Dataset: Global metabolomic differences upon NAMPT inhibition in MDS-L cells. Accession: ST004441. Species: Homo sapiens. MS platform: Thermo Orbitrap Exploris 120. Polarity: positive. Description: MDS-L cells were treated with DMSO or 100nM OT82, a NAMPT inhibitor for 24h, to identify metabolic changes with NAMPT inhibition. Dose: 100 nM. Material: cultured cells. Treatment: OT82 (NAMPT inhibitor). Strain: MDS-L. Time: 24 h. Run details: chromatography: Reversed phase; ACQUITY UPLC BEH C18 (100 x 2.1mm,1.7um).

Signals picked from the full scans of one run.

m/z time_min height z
98.919 0.66 1.4e6 -
558.640 0.66 1.1e6 -
616.599 0.66 7.7e5 -
614.602 0.66 6.4e5 -
618.596 0.66 6.0e5 -
560.637 0.66 5.9e5 -
256.821 0.67 1.2e7 -
254.824 0.67 9.3e6 -
314.779 0.67 7.6e6 -
372.738 0.67 6.4e6 -
258.818 0.67 6.0e6 -
430.697 0.67 5.3e6 -
432.694 0.67 5.2e6 -
374.735 0.67 5.1e6 -
316.777 0.67 5.0e6 -
96.922 0.67 4.7e6 -
196.865 0.67 4.7e6 -
198.862 0.67 4.6e6 -
138.907 0.67 4.3e6 -
312.782 0.67 4.3e6 -
370.741 0.67 3.3e6 -
140.904 0.67 2.9e6 -
434.691 0.67 2.6e6 -
492.650 0.67 2.4e6 -
548.611 0.67 2.3e6 -
428.700 0.67 2.2e6 -
388.712 0.67 1.8e6 -
272.795 0.67 1.7e6 -
454.723 0.67 1.7e6 -
550.608 0.67 1.7e6 -
200.859 0.67 1.5e6 -
390.709 0.67 1.5e6 -
448.668 0.67 1.5e6 -
318.774 0.67 1.4e6 -
446.671 0.67 1.3e6 -
604.573 0.67 1.3e6 -
330.753 0.67 1.3e6 -
664.529 0.67 1.2e6 -
260.815 0.67 1.2e6 -
270.798 0.67 1.1e6 -
504.630 0.67 1.1e6 -
506.626 0.67 1.1e6 -
332.751 0.67 8.3e5 -
552.605 0.67 8.1e5 -
274.792 0.67 8.0e5 -
436.688 0.67 7.9e5 -
544.617 0.67 7.5e5 -
508.624 0.67 7.5e5 -
386.715 0.67 7.1e5 -
328.756 0.67 7.1e5 -
460.714 0.67 6.4e5 -
392.706 0.67 6.3e5 -
688.555 0.67 6.2e5 -
562.588 0.67 6.0e5 -
798.417 0.67 5.5e5 -
786.437 0.67 5.4e5 -
680.502 0.67 4.9e5 -
184.073 0.67 9.5e6 -
222.889 0.67 7.3e6 -
280.847 0.67 5.4e6 -
490.653 0.67 3.6e6 -
282.844 0.67 3.5e6 -
338.806 0.67 3.1e6 -
488.656 0.67 3.0e6 -
340.803 0.67 3.0e6 -
398.762 0.67 2.7e6 -
456.720 0.67 2.7e6 -
224.886 0.67 2.6e6 -
396.765 0.67 2.4e6 -
376.732 0.67 2.1e6 -
458.717 0.67 1.9e6 -
514.679 0.67 1.9e6 -
606.570 0.67 1.8e6 -
546.614 0.67 1.7e6 -
608.567 0.67 1.6e6 -
516.676 0.67 1.4e6 -
258.865 0.67 1.3e6 -
400.759 0.67 1.3e6 -
574.635 0.67 1.3e6 -
572.638 0.67 1.3e6 -
486.659 0.67 1.2e6 -
238.863 0.67 1.1e6 -
296.821 0.67 1.1e6 -
666.526 0.67 1.1e6 -
342.800 0.67 1.0e6 -
632.593 0.67 1.0e6 -
782.443 0.67 9.6e5 -
147.076 0.67 9.2e5 -
260.862 0.67 9.0e5 -
512.682 0.67 8.9e5 -
494.647 0.67 8.4e5 -
780.445 0.67 8.4e5 -
610.564 0.67 8.4e5 -
784.440 0.67 8.3e5 -
630.597 0.67 8.2e5 -
354.780 0.67 8.0e5 -
414.736 0.67 7.9e5 -
472.694 0.67 7.8e5 -
298.818 0.67 7.6e5 -
564.585 0.67 7.6e5 -
356.777 0.67 7.5e5 -
724.484 0.67 7.3e5 -
450.665 0.67 7.3e5 -
690.552 0.67 6.9e5 -
662.531 0.67 6.8e5 -
722.487 0.67 6.6e5 -
434.738 0.67 6.6e5 -
622.544 0.67 6.5e5 -
668.523 0.67 6.2e5 -
376.780 0.67 6.2e5 -
570.641 0.67 6.0e5 -
576.632 0.67 5.9e5 -
692.549 0.67 5.8e5 -
518.673 0.67 5.7e5 -
726.481 0.67 5.6e5 -
634.591 0.67 5.6e5 -
284.841 0.67 5.6e5 -
444.674 0.67 5.5e5 -
566.582 0.67 5.5e5 -
530.653 0.67 5.4e5 -
624.541 0.67 5.4e5 -
412.739 0.67 5.1e5 -
474.691 0.67 5.0e5 -
436.735 0.67 4.9e5 -
104.107 0.68 4.1e7 1
148.060 0.68 2.1e6 -
203.053 0.68 1.3e6 -
205.068 0.68 6.5e5 -
265.112 0.68 5.8e5 -
192.024 0.68 5.5e5 -
132.077 0.68 7.0e6 -
162.112 0.68 3.5e6 -
74.060 0.68 3.3e6 -
116.071 0.69 1.3e7 -
146.118 0.69 7.5e5 -
348.070 0.69 5.4e5 -
132.102 0.69 1.1e7 1
308.091 0.69 8.3e6 -
330.073 0.69 4.2e6 -
204.123 0.69 4.1e6 -
118.086 0.69 2.6e6 1
352.055 0.69 2.5e6 -
307.083 0.69 1.7e6 -
86.097 0.69 1.5e6 -
166.086 0.69 1.4e6 -
101.003 0.69 1.3e6 -
130.050 0.69 1.3e6 -
170.081 0.69 1.2e6 -
102.128 0.69 8.4e5 -
194.118 0.69 8.1e5 -
218.139 0.69 7.3e5 -
220.019 0.69 7.0e5 -
232.154 0.69 5.6e5 -
164.930 0.70 2.4e7 -
142.948 0.70 1.2e7 -
173.078 0.70 3.3e6 1
217.105 0.70 3.1e6 1
157.035 0.70 2.8e6 -
342.848 0.70 2.6e6 -
180.904 0.70 2.5e6 -
261.131 0.70 2.2e6 1
382.866 0.70 1.5e6 -
458.765 0.70 7.0e5 -
167.079 0.70 6.4e5 -
305.157 0.70 5.7e5 -
460.762 0.70 5.2e5 -
79.021 0.70 8.5e7 1
262.907 0.70 6.1e6 -
284.889 0.70 2.3e6 -
320.866 0.70 1.8e6 -
404.848 0.70 1.1e6 -
400.806 0.70 1.1e6 -
130.159 0.70 1.1e6 1
344.845 0.70 7.8e5 -
322.863 0.70 6.5e5 -
158.922 0.70 5.9e5 -
278.881 0.70 5.6e5 -
98.984 0.71 1.9e7 -
402.803 0.71 6.7e5 -
462.807 0.71 5.1e5 -
308.091 0.80 2.6e6 1
330.073 0.80 8.8e5 1
157.035 0.81 1.0e6 1
172.956 0.84 1.5e6 -
174.953 0.84 5.4e5 -
79.021 0.86 9.8e6 -
308.091 0.89 1.7e6 1
307.083 0.89 1.2e6 2
193.930 0.90 8.6e5 1
130.050 0.91 5.6e5 1
182.081 0.92 5.9e5 -
172.977 0.96 4.5e6 -
86.097 0.98 9.1e5 -
100.510 0.98 1.6e6 -
175.942 0.98 8.2e5 -
90.507 0.98 6.7e5 -
149.956 0.98 4.9e5 -
132.102 1.00 5.3e6 1
100.011 1.01 8.0e5 1
172.956 1.08 8.5e5 -
90.507 1.08 6.4e5 -
404.236 1.11 6.7e5 -
131.974 1.12 6.7e5 1
154.990 1.14 1.1e6 -
81.521 1.14 9.1e5 -
90.009 1.14 5.8e5 -
99.014 1.16 1.1e6 -
89.507 1.16 9.0e6 -
77.999 1.18 7.0e5 -
88.509 1.25 5.4e5 -
82.537 1.28 7.2e5 -
98.512 1.33 1.6e7 -
119.086 1.33 5.4e5 -
113.964 1.34 2.7e6 -
182.985 1.34 2.4e6 -
90.526 1.34 2.1e6 -
159.969 1.34 1.1e6 1
99.014 1.34 1.1e6 -
90.507 1.34 7.3e5 -
97.515 1.35 1.1e6 -
141.959 1.36 2.6e6 -
184.986 1.40 5.4e5 -
87.004 1.41 9.5e5 -
118.528 1.43 6.7e5 -
166.086 1.44 1.4e6 -
403.233 1.46 2.8e6 -
90.507 1.48 6.5e5 -
79.018 1.50 5.6e5 -
149.956 1.51 8.0e5 -
158.961 1.51 8.2e6 1
186.956 1.51 2.4e6 1
176.972 1.51 1.5e6 -
171.993 1.51 1.3e6 -
130.967 1.51 9.7e5 -
148.977 1.51 9.4e5 -
199.988 1.51 8.2e5 -
303.884 1.51 6.2e5 -
114.972 1.51 5.7e5 -
145.050 1.68 5.6e5 -
709.935 1.75 1.1e6 -
710.078 1.75 1.1e6 -
710.221 1.75 1.0e6 -
828.090 1.75 8.2e5 -
712.220 1.75 7.2e5 -
712.363 1.75 7.2e5 -
827.923 1.75 6.8e5 3
712.077 1.75 6.3e5 -
830.756 1.75 6.2e5 -
712.507 1.75 5.6e5 -
710.365 1.75 5.1e5 -
298.097 1.75 8.6e5 1
239.149 1.76 1.8e6 1
261.131 1.76 1.5e6 1
205.097 1.77 4.0e6 1
188.071 1.77 3.4e6 1
300.202 1.77 9.1e5 -
283.175 1.77 7.0e5 -
305.157 1.77 6.1e5 -
100.076 1.78 5.9e5 -
227.175 1.78 1.4e6 1
130.159 1.78 8.6e5 -
249.157 1.78 8.4e5 1
344.228 1.78 7.2e5 -
98.014 1.79 5.0e5 -
779.611 1.79 1.1e6 -
714.644 1.79 9.9e5 -
779.519 1.79 8.4e5 -
714.727 1.79 8.4e5 -
779.428 1.79 8.0e5 -
388.254 1.79 7.8e5 -
714.560 1.79 7.0e5 3
779.702 1.79 6.1e5 -
857.471 1.79 5.6e5 -
779.793 1.79 5.5e5 -
857.571 1.79 5.2e5 -
714.477 1.79 5.0e5 3
857.271 1.79 4.9e5 -
659.903 1.79 6.2e5 -
432.280 1.79 5.8e5 -
288.068 1.80 1.2e6 -
241.204 1.81 3.6e6 2
721.385 1.81 8.3e5 -
721.337 1.81 7.1e5 -
797.160 1.81 6.5e5 -
797.108 1.81 5.7e5 -
688.640 1.81 5.0e5 -
340.260 1.82 1.5e6 -
362.242 1.82 1.3e6 -
215.125 1.82 1.9e6 -
475.326 1.82 1.4e6 -
453.344 1.82 1.2e6 -
588.410 1.82 6.2e5 -
757.254 1.83 5.4e5 -
180.065 1.83 1.2e6 -
141.959 1.84 8.7e5 -
102.034 1.84 7.0e5 -
171.099 1.84 6.7e5 -
110.522 1.84 6.4e5 -
342.264 1.84 4.3e6 1
99.512 1.84 3.9e6 -
99.014 1.84 5.9e5 -
255.120 1.85 6.0e5 -
115.964 1.87 8.7e5 -
309.127 1.87 7.6e5 1
99.014 1.87 6.1e5 -
353.117 1.88 6.2e6 1
273.167 1.88 2.6e6 1
113.964 1.88 2.5e6 -
251.185 1.88 1.1e6 1
127.112 1.89 1.0e6 -
271.152 1.89 6.0e5 -
403.233 1.90 2.9e6 1
115.075 1.90 2.4e6 1
246.243 1.90 1.6e6 1
269.136 1.90 6.1e5 1
202.217 1.90 6.2e5 -
114.073 1.90 5.3e5 -
339.142 1.91 1.2e6 1
229.141 1.91 7.5e5 1
112.520 1.91 4.9e5 -
154.990 1.92 2.5e6 1
425.215 1.92 9.6e5 -
110.522 1.93 1.2e6 -
309.227 1.93 7.3e5 1
111.020 1.93 1.3e7 -
110.020 1.93 1.2e7 -
112.018 1.93 5.3e6 -
213.092 1.93 4.5e6 2
185.115 1.93 2.2e6 1
90.507 1.93 1.5e6 -
331.209 1.93 1.3e6 1
111.522 1.93 1.2e6 -
111.519 1.93 6.9e5 -
163.133 1.93 6.2e5 1
109.101 1.93 3.8e6 1
127.112 1.93 1.5e6 1
113.017 1.93 8.1e5 -
145.122 1.93 5.5e5 -
184.986 1.94 1.1e6 -
131.534 1.94 1.2e6 -
139.988 1.94 6.8e5 -
251.162 1.95 4.9e5 1
109.023 1.95 7.6e5 -
183.078 1.96 1.1e6 -
274.274 1.97 6.4e6 1
335.106 1.97 7.6e6 1
160.043 1.97 4.8e6 1
176.071 1.97 3.4e6 1
357.088 1.97 3.1e6 1
230.248 1.97 2.9e6 1
290.269 1.97 1.4e6 1
215.530 1.97 9.8e5 2
236.043 1.97 9.3e5 2
223.988 1.97 5.8e5 1
109.522 1.97 5.0e5 -
186.222 1.98 9.2e5 1
288.253 1.98 9.6e5 1
272.258 1.98 8.8e5 1
389.251 1.98 5.8e5 -
226.180 1.98 2.5e6 1
244.191 1.98 2.4e6 1
367.173 1.98 1.4e6 1
266.173 1.98 1.3e6 1
427.267 1.99 2.1e6 1
288.290 2.00 5.9e5 1
704.579 2.02 1.2e6 1
279.039 2.02 6.2e5 1
733.558 2.02 7.2e5 -
703.575 2.04 2.9e6 -
732.555 2.04 1.7e6 -
302.305 2.04 7.5e5 1
295.227 2.04 5.7e5 1
343.286 2.05 1.5e6 -
365.278 2.05 1.4e6 1
331.248 2.05 1.3e6 1
343.295 2.05 1.3e6 1
353.230 2.05 1.3e6 1
299.110 2.05 6.0e5 1
427.267 2.05 1.4e6 1
725.557 2.06 5.8e5 -
261.110 2.08 5.7e5 1
343.788 2.09 6.6e5 -
250.178 2.09 4.8e6 1
228.196 2.09 4.2e6 1
213.146 2.09 2.9e6 1
91.054 2.10 1.6e6 1
91.055 2.10 6.0e5 1
304.300 2.10 3.1e8 1
163.112 2.11 1.3e6 1
758.570 2.11 8.5e5 -
782.570 2.11 5.0e5 -
479.225 2.11 4.9e5 1
300.326 2.11 1.3e6 1
331.248 2.11 7.6e5 1
353.230 2.12 1.4e6 1
113.071 2.12 7.2e5 -
83.061 2.12 5.5e5 -
226.952 2.12 1.1e6 1
330.316 2.13 5.8e5 1
423.236 2.14 1.1e6 1
